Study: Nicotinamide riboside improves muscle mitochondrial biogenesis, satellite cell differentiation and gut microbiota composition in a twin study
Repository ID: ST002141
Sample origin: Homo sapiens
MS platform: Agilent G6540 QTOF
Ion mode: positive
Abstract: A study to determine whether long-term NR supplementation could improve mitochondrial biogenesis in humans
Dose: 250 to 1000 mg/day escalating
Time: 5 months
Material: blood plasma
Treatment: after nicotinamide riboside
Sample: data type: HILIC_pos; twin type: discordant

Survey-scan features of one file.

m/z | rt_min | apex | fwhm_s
190.050 | 2.60 | 1.1e3 | 4
302.199 | 2.60 | 1.1e3 | 9
386.124 | 2.60 | 7.6e2 | 9
359.123 | 2.60 | 7.5e2 | 15
178.088 | 2.60 | 7.2e2 | 3
259.013 | 2.60 | 7.2e2 | 4
189.160 | 2.60 | 7.2e2 | 4
136.052 | 2.60 | 6.0e2 | 4
257.223 | 2.60 | 5.7e2 | 11
688.522 | 2.60 | 5.7e2 | 15
352.324 | 2.61 | 3.9e2 | 4
429.339 | 2.61 | 3.8e2 | 18
105.042 | 2.61 | 3.8e2 | 7
330.096 | 2.62 | 4.7e2 | 4
300.201 | 2.62 | 4.5e2 | 8
145.985 | 2.63 | 7.4e2 | 20
237.233 | 2.63 | 6.1e2 | 6
174.998 | 2.63 | 5.8e2 | 5
266.104 | 2.63 | 4.3e2 | 6
675.675 | 2.63 | 4.2e2 | 40
223.217 | 2.63 | 3.9e2 | 5
222.113 | 2.63 | 3.9e2 | 19
199.129 | 2.64 | 8.7e2 | 23
247.058 | 2.64 | 7.9e2 | 3
162.128 | 2.64 | 5.1e2 | 7
172.132 | 2.64 | 4.6e2 | 13
440.384 | 2.64 | 4.6e2 | 26
251.183 | 2.64 | 4.4e2 | 5
150.127 | 2.64 | 3.9e2 | 7
141.102 | 2.64 | 3.9e2 | 7
469.391 | 2.65 | 7.3e2 | 7
157.133 | 2.65 | 5.3e2 | 24
115.087 | 2.65 | 4.1e2 | 13
158.117 | 2.66 | 5.3e2 | 3
289.294 | 2.66 | 5.1e2 | 12
322.287 | 2.67 | 5.9e2 | 6
253.136 | 2.68 | 4.0e2 | 5
484.385 | 2.68 | 3.9e2 | 8
299.138 | 2.69 | 1.1e3 | 5
378.327 | 2.69 | 6.5e2 | 32
